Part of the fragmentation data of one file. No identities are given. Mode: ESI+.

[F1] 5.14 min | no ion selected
strong (>30%): 184.1000

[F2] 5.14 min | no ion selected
strong (>30%): 597.5000

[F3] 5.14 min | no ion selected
strong (>30%): 577.5000

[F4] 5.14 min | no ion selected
strong (>30%): 575.5000

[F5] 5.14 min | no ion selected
strong (>30%): 346.3000

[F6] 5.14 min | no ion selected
strong (>30%): 184.1000

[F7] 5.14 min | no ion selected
strong (>30%): 184.1000

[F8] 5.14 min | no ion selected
strong (>30%): 551.5000

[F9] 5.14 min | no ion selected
strong (>30%): 549.5000

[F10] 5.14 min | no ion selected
strong (>30%): 184.1000

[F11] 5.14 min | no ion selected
strong (>30%): 184.1000

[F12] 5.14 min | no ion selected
strong (>30%): 184.1000

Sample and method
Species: Mus musculus
Mass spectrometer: Agilent 6460 QQQ
Study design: Mouse liver metabolites were mixed with condensates of the MED1 low-complexity domain and phage lambda RNA. Input, aqueous and condensate phases were compared to quantify phospholipid enrichment using isotope-labelled standards. Subsets varied the timing of metabolite addition and the heat step.
Material: liver metabolite extract with MED1 condensates
Metabolite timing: added before incubation
Method: standard dilution 1 in 20
Extract: no heat step
Fraction: condensate
Treatment: MED1 low-complexity domain with 150 nM RNA
Title: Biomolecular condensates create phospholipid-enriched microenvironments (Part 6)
